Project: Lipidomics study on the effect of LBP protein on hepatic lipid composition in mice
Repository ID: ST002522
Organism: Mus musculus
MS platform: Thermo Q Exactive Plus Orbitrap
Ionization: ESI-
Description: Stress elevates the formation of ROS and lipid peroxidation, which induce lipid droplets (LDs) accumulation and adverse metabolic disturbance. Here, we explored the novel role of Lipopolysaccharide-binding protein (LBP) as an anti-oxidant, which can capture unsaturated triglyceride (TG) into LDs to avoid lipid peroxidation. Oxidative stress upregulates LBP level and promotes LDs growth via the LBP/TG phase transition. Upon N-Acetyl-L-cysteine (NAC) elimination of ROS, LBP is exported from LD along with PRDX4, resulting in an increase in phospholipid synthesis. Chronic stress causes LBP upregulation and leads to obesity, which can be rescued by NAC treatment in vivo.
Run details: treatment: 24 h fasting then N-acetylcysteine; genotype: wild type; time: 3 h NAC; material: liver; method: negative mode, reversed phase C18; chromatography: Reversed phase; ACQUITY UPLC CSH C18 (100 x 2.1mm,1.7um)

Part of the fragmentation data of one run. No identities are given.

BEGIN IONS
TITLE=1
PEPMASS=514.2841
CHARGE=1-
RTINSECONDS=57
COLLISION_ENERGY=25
128.5672 1
514.2839 100
END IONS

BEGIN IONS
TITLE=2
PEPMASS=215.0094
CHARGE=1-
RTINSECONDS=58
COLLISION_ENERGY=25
89.0233 1
215.0094 100
END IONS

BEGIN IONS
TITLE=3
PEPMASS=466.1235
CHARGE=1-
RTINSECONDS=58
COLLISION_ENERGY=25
79.9561 3
124.0063 100
429.9973 4
END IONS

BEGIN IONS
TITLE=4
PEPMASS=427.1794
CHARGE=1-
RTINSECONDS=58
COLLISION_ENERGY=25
227.1025 1
301.2330 1
427.1793 100
END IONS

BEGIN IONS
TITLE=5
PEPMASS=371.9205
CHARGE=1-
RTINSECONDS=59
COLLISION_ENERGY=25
112.9845 16
124.0061 14
126.0021 21
128.0342 100
144.9050 7
157.0363 11
157.9773 7
201.0371 7
201.8878 21
229.8304 8
240.8865 9
259.8938 33
297.9523 7
371.9225 25
END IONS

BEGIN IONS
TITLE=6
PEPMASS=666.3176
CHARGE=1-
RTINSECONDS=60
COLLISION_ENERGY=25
124.0063 3
514.2845 100
END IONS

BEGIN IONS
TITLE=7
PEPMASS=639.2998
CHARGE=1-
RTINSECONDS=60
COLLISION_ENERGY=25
124.0066 6
181.9660 2
271.0048 2
514.2849 100
END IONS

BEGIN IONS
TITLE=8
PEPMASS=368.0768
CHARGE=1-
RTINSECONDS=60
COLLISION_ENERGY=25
79.9563 3
124.0064 100
END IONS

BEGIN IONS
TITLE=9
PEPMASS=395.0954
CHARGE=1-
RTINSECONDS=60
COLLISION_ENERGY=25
108.0196 2
124.0067 5
151.0254 100
243.0621 10
301.2245 3
310.1425 3
311.0517 3
END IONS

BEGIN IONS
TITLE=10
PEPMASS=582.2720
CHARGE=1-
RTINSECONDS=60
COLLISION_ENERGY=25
124.0064 7
514.2841 100
582.2712 6
END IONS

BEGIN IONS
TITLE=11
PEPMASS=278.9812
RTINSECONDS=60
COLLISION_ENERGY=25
99.9247 3
100.9324 6
110.0235 6
111.0189 23
115.9196 17
116.9276 8
152.0343 2
153.0293 2
184.9540 3
200.0558 14
212.9486 5
242.9599 14
243.0619 100
278.9818 11
END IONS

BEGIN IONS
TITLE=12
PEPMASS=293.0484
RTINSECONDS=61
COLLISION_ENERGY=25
112.9845 100
115.9196 2
124.0063 2
135.0302 4
144.0294 2
157.0126 9
157.0351 7
220.1472 2
221.1536 12
225.0005 11
225.0624 3
236.1050 19
257.0769 4
END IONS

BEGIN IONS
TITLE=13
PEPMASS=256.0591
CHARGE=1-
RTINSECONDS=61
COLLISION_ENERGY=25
89.0229 3
100.0393 6
101.0234 13
119.0339 23
124.0064 100
166.0172 12
196.0267 4
220.0825 4
END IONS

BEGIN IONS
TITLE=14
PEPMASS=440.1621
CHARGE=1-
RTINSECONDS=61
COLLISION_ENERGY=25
110.9429 6
124.0067 13
168.0588 6
181.0979 18
189.0698 22
191.0664 11
208.0969 5
215.0818 6
342.1484 8
354.1515 9
374.1756 100
386.1756 44
404.1856 9
410.1553 27
END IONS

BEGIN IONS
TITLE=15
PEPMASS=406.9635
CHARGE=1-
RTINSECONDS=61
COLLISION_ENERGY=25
89.0951 6
111.0190 48
118.9031 43
124.0065 100
155.1070 11
162.8924 7
191.9942 23
227.1392 24
271.0039 53
306.0874 17
400.2869 6
END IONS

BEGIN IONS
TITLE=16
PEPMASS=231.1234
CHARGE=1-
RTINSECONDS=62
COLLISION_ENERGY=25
75.0075 7
187.9402 1
231.1233 100
END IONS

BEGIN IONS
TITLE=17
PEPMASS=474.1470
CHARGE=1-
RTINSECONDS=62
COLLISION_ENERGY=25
112.9844 6
124.0064 16
186.0561 6
189.0697 24
215.0817 15
230.0804 4
243.0623 7
301.2242 7
390.0580 6
408.1601 100
408.2235 4
420.1598 38
438.1689 9
474.1475 5
END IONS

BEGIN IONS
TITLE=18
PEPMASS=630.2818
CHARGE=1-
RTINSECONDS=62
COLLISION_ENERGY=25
100.9329 10
112.9844 6
115.9197 100
124.0065 14
158.9747 92
184.0162 5
198.1482 5
226.9066 18
301.2224 13
END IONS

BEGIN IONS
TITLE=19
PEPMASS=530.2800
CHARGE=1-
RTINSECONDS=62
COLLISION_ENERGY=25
122.9746 4
124.0065 24
127.9826 3
157.1683 3
203.8723 2
206.8160 2
232.8998 2
369.1587 3
486.1395 4
499.4170 3
525.3751 2
530.2792 100
END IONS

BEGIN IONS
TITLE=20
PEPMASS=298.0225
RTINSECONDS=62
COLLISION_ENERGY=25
118.0499 43
124.0064 18
135.0302 10
151.0252 100
END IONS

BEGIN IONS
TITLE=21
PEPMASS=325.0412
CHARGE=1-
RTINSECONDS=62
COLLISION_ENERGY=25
151.0252 100
173.0075 3
240.9953 5
END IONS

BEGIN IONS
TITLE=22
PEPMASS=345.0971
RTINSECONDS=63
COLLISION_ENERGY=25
79.9564 2
89.0234 7
101.0237 3
119.0347 2
124.0064 100
148.0482 3
151.0260 2
164.0709 22
165.0745 33
229.2232 2
END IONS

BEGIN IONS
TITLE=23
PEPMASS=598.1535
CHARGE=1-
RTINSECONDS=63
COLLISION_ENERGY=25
100.9326 2
112.9848 3
115.9197 27
124.0068 2
158.9746 23
514.2842 100
END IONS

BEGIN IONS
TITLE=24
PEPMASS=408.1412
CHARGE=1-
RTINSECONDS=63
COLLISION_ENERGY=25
141.0660 30
147.0586 6
164.0708 18
186.0555 31
189.0697 100
200.0557 5
203.0814 18
218.0814 15
242.1182 4
243.0620 31
307.0840 6
332.1416 6
362.2112 10
366.1485 14
END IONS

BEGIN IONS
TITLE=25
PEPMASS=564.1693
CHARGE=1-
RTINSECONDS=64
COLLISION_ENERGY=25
100.9320 10
112.9844 11
115.9196 100
124.0064 35
158.9747 81
191.9932 22
194.0255 7
199.8841 7
263.1772 7
301.2142 22
518.2982 11
END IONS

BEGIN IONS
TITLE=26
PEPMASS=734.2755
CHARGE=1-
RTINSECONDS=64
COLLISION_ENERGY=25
99.9252 5
100.9323 4
115.9197 100
124.0064 6
158.9746 98
168.0556 5
178.8651 4
249.7506 4
301.2097 9
301.2432 5
514.2841 24
END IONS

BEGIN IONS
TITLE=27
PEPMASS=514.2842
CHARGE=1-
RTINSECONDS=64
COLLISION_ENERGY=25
514.1007 1
514.2840 100
END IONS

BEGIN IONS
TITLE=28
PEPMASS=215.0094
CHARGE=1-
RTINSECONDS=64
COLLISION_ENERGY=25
214.9601 1
215.0093 100
215.0484 1
215.0577 1
215.1277 1
END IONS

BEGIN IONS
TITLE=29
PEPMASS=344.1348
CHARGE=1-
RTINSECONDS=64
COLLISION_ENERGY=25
89.0232 13
101.0232 7
112.9846 2
113.0233 4
119.0339 7
124.0064 19
147.0443 5
164.0379 4
164.0709 100
179.0548 4
191.9934 7
END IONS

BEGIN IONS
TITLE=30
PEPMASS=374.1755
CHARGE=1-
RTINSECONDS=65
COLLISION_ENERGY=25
84.0080 7
141.0660 32
147.0588 6
169.0975 50
172.0433 13
189.0696 100
201.1243 10
256.1480 7
284.1614 8
298.1593 22
300.1377 8
326.1732 9
332.1647 33
374.1748 96
END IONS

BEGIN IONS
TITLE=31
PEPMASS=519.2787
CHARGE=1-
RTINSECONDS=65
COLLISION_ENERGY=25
112.9847 2
227.7802 1
301.2207 1
519.2786 100
END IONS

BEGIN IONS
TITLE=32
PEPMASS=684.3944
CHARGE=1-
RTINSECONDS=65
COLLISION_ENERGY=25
112.9848 2
170.0933 2
227.1144 4
340.2258 3
411.2375 4
427.2937 2
449.2782 3
453.2836 14
484.3106 3
514.2854 2
606.3622 7
638.3882 100
END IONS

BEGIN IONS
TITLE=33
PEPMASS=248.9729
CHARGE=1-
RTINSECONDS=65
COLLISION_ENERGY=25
99.9248 1
112.9846 10
115.9197 1
116.9280 1
124.0062 2
134.0462 1
135.0305 3
163.0618 1
165.0739 1
181.0696 2
189.0567 1
203.0514 1
212.9494 1
248.9730 100
END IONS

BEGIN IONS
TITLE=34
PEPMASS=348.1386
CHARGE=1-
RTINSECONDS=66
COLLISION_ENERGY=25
87.0324 2
104.0340 6
110.9309 2
112.9842 2
115.9184 1
180.0656 1
199.0937 1
230.2524 1
301.2137 3
304.0881 17
305.0821 2
348.1388 100
END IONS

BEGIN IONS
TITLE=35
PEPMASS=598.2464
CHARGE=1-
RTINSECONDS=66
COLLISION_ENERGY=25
100.9324 2
112.9847 3
115.9197 20
151.0255 2
158.9744 19
227.8621 3
514.2843 100
END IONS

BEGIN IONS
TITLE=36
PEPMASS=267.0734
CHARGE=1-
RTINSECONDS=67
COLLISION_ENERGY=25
112.9846 2
124.0062 2
134.0462 2
135.0303 100
207.0765 3
249.1502 2
252.0429 50
252.0891 28
END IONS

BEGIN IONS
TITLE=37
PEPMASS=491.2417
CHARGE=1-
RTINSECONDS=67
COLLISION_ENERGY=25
283.1552 2
292.1666 4
407.2801 100
445.2962 5
461.2372 3
491.2411 69
END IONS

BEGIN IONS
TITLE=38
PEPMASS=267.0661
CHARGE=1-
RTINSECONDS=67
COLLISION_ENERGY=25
112.9847 1
135.0303 24
207.0767 1
249.1488 1
252.0428 13
252.0893 9
267.0687 100
END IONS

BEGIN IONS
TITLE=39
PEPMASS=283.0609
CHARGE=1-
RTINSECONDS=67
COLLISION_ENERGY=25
103.0391 4
112.9849 2
124.0065 2
151.0253 22
161.0654 1
165.0660 2
215.0100 1
229.2816 1
233.0632 1
239.1196 1
255.1150 1
265.1809 1
268.0373 23
283.0639 100
END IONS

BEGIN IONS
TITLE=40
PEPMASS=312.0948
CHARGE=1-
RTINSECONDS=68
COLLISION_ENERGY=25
110.9408 2
134.0463 100
144.9020 2
228.0713 5
244.0639 3
266.0895 11
301.2386 3
END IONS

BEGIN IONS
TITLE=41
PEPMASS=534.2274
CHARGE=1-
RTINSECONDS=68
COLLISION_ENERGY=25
75.8999 15
79.0788 17
86.0644 16
110.9375 19
115.9196 100
126.0906 18
158.9751 97
168.0372 17
244.0471 17
301.2339 19
337.2351 21
419.4521 20
END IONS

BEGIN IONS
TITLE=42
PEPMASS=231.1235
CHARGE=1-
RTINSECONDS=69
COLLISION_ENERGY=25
75.0076 6
99.9243 1
115.9198 1
187.9411 1
231.1235 100
END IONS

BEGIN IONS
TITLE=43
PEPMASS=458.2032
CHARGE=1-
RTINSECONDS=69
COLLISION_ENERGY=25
90.0182 75
130.0497 54
139.1123 66
227.2669 71
227.2900 97
241.1974 53
301.2074 79
403.9259 57
412.2004 100
END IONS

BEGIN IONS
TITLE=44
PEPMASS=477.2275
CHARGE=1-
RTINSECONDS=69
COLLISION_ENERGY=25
121.0397 3
393.2648 100
409.2859 3
447.2249 3
477.2259 13
END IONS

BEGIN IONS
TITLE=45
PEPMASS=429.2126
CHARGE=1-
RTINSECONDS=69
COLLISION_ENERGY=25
115.9197 25
135.0301 100
213.7611 18
301.2196 21
END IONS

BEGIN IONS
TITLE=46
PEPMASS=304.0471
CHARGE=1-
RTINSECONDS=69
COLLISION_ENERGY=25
79.9384 31
99.9253 5
108.9413 100
124.0062 4
137.0059 5
148.0220 16
164.0181 4
210.0916 13
238.0678 7
252.0488 24
256.0792 8
268.0258 60
304.0460 77
END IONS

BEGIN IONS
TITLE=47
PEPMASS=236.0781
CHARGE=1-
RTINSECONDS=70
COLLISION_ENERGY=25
79.9384 35
103.9190 1
116.0528 1
124.0061 2
132.0479 27
164.0713 1
172.1332 1
188.1109 14
204.1066 2
217.9535 1
236.0781 100
END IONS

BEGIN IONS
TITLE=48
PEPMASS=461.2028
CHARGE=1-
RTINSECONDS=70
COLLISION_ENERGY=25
111.0805 10
124.0068 4
159.9400 4
172.1086 5
224.9991 4
301.2104 6
301.2415 5
393.2650 100
END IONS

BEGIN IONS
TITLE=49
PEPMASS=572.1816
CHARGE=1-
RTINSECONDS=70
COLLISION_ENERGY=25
115.9198 100
124.0061 39
158.9743 59
197.2319 31
234.7476 36
END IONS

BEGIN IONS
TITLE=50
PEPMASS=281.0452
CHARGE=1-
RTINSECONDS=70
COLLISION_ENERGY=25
112.9845 29
124.0061 4
128.9587 3
129.0246 2
151.0252 3
165.0773 2
182.0842 2
217.1086 17
219.1753 2
226.8339 7
251.0962 15
253.0503 3
266.0215 20
281.0450 100
END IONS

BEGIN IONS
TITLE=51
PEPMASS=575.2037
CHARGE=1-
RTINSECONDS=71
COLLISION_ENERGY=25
107.9371 7
115.9196 16
120.9954 13
158.9746 13
270.1492 9
301.2309 8
359.1764 12
360.1775 19
407.2802 57
491.2400 100
545.2868 50
END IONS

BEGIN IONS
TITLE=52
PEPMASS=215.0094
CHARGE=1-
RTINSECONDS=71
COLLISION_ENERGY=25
214.9610 1
214.9704 1
215.0093 100
215.0485 1
215.0583 1
215.1273 1
END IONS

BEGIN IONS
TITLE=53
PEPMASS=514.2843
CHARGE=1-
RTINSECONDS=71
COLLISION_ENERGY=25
115.9195 1
514.2840 100
END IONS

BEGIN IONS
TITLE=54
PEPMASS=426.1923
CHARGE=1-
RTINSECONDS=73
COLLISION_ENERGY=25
80.1061 1
105.9872 1
177.2079 1
222.9254 1
248.0971 2
311.1549 1
326.1023 1
337.1331 1
355.1436 4
397.1519 7
408.1814 2
408.2832 2
426.1921 100
END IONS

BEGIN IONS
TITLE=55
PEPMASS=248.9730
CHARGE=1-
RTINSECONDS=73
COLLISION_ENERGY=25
112.9849 2
135.0308 1
151.0261 1
248.9730 100
END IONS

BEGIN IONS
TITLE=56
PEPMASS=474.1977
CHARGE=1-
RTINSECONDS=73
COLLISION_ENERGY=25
81.0982 13
95.0140 14
111.0806 100
124.0392 14
138.0254 13
145.8769 14
155.1067 31
168.0647 69
198.0767 37
227.7744 21
227.7969 23
301.2276 23
397.7895 15
END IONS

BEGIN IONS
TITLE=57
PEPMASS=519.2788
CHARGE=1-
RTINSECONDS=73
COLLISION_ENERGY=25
112.9851 2
230.0774 2
372.8839 1
519.2791 100
END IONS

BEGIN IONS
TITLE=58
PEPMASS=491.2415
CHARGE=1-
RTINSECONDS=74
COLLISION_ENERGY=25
407.2802 100
445.2966 2
491.2411 58
END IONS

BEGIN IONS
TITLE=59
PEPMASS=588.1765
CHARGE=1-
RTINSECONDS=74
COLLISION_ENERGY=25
115.9198 98
130.0212 7
149.0209 7
158.9744 100
227.8526 12
227.8756 8
301.2099 10
301.2432 8
371.6706 7
376.8788 8
410.2033 8
END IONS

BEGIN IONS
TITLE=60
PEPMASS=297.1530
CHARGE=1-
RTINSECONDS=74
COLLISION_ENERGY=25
108.9562 2
128.9581 8
227.0656 3
253.1235 2
254.0590 3
297.1530 100
END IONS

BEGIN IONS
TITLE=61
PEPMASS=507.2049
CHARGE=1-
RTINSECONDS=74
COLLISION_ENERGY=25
234.7463 8
236.1032 17
263.1712 9
301.2109 22
301.2456 10
383.0959 10
507.2033 100
END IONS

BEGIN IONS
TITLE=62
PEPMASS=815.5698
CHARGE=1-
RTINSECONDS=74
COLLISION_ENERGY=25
89.8697 4
110.9448 3
144.9011 3
219.8899 3
226.9326 8
226.9562 7
301.2305 7
331.2091 3
401.9648 3
407.2801 100
510.1543 3
635.6981 3
644.8967 3
795.4731 3
END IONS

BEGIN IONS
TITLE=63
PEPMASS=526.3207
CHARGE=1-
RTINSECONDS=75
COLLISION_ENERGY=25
301.2303 35
348.9818 41
511.1958 72
526.3157 100
END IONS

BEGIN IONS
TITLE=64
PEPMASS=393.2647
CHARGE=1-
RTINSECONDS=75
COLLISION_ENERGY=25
226.8911 1
393.2647 100
END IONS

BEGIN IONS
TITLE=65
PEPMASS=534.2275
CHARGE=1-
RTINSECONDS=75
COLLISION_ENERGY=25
82.9662 15
102.0222 15
115.9199 100
144.9143 15
158.9744 87
168.0639 18
299.9997 14
301.2115 27
321.0589 15
END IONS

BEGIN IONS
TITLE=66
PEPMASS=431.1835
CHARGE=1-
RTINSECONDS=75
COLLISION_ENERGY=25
124.0056 100
168.0650 74
197.2421 84
282.3083 76
END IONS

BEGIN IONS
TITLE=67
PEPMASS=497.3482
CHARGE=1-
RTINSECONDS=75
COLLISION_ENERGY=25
87.0000 100
110.9373 92
167.8899 90
168.0574 88
END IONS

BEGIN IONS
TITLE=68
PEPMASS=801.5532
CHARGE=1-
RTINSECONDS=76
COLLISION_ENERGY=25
285.6992 18
393.2624 100
675.1312 21
776.4123 20
END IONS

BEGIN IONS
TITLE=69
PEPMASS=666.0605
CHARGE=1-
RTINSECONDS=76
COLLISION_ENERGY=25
166.5100 1
666.0602 100
END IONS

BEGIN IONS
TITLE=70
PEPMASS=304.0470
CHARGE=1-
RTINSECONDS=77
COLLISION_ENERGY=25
79.9385 31
108.9412 100
137.0058 5
148.0225 13
164.0176 5
210.0928 9
228.1901 6
238.0698 6
252.0484 17
256.0820 5
268.0257 58
268.0546 5
301.2003 5
304.0468 78
END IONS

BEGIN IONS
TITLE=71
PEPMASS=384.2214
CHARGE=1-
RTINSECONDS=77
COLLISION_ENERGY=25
96.0531 1
189.1282 1
312.1416 1
384.2216 100
END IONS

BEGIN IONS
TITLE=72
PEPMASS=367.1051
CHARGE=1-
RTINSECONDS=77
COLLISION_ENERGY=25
110.9398 3
112.9844 6
113.0231 7
157.0306 4
187.0413 4
205.0513 5
217.0521 4
247.0624 6
269.6982 3
277.0742 6
307.0843 12
367.1056 100
END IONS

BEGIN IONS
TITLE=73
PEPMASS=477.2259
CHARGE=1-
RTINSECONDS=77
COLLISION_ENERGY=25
121.0403 7
137.0225 7
212.9217 7
227.2464 18
354.1721 7
393.2649 100
426.9638 6
END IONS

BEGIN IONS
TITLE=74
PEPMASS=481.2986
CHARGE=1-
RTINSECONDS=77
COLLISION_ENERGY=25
142.1255 3
152.9948 3
216.1008 3
389.8961 3
481.2986 100
END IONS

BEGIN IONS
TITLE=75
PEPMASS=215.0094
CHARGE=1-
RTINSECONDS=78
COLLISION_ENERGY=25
214.9611 1
214.9703 1
215.0092 100
215.0483 1
215.0585 1
215.1272 1
END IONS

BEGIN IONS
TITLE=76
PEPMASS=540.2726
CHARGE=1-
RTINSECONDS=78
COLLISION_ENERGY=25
158.9755 35
214.0473 40
230.0976 53
252.8463 28
343.2284 100
480.3049 32
540.2676 62
END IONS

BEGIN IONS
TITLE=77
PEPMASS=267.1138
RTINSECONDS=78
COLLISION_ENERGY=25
98.9547 1
110.9444 1
112.9842 1
124.0073 1
135.0302 6
223.1702 1
223.2058 1
224.1077 1
249.1855 1
252.0425 2
252.0902 17
267.1142 100
END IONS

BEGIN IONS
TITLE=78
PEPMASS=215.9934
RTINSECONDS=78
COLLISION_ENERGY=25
144.0085 2
148.0429 3
215.9931 100
END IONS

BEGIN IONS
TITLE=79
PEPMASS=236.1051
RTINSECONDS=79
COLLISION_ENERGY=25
79.9384 42
103.9190 3
124.0068 2
132.0480 35
146.9378 1
164.0714 2
172.1331 1
180.0144 1
188.1107 16
192.1151 6
204.1055 3
217.9534 1
218.0942 3
236.1051 100
END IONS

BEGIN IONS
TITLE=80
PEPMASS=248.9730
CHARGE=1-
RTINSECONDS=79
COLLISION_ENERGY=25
112.9845 1
248.9729 100
END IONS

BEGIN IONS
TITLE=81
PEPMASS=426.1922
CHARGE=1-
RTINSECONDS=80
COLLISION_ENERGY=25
99.9255 1
228.9379 1
288.7495 1
311.1517 1
355.1442 3
358.1554 1
397.1554 5
408.1821 2
408.2891 1
415.7046 1
426.1921 100
END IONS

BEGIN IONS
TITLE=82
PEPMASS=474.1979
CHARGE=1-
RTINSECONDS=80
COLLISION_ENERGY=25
88.0407 35
110.9517 36
111.0803 100
168.0653 65
198.0759 38
301.2247 58
END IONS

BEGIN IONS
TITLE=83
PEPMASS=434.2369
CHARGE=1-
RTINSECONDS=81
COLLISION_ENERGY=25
124.0067 1
144.9107 1
150.0397 1
301.2282 1
338.9189 1
434.2368 100
END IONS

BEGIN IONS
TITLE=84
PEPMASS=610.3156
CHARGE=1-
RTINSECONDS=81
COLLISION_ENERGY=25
110.9485 5
144.9129 5
159.8174 5
224.0700 8
226.7826 14
227.1811 10
242.0798 8
281.2279 71
301.2402 6
325.2174 65
550.2938 100
555.9445 6
END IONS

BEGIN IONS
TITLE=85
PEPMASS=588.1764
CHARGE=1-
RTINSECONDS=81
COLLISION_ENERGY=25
115.9195 100
158.9749 72
227.1802 61
301.2245 53
302.2203 31
303.2213 29
327.2586 21
528.3040 32
547.8688 21
END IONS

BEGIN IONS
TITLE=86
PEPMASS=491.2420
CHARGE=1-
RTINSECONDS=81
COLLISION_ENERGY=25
115.9200 7
158.9746 5
276.1367 4
301.2208 5
407.2805 100
445.2976 8
468.4177 4
491.2424 51
END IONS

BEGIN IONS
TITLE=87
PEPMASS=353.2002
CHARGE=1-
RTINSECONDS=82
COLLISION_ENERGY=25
166.1967 2
167.1065 3
197.2297 1
254.0672 2
301.2168 2
353.1977 100
END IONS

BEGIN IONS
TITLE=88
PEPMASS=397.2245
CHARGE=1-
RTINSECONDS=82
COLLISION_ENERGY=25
75.0073 2
116.9272 2
205.8920 2
228.2405 2
228.2623 2
301.2025 2
313.2390 5
336.8036 2
351.2185 3
397.2255 100
END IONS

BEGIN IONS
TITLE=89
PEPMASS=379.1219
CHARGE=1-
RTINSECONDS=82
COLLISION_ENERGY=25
99.9246 100
115.9194 74
116.9277 76
158.9758 13
173.1143 11
241.2270 12
272.3038 12
290.1677 14
301.2378 17
310.1412 16
311.1683 38
311.2155 18
361.1099 91
379.1167 66
END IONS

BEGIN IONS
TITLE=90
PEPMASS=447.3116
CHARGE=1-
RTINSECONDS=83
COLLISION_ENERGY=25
79.9339 2
110.9475 2
144.9066 2
230.9783 2
410.5026 2
429.1869 2
447.3116 100
END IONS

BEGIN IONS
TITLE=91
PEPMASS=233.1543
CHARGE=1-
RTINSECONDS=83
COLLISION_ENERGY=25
97.0647 4
135.0305 3
144.8949 2
159.0659 12
188.9415 4
226.8989 9
233.1544 100
END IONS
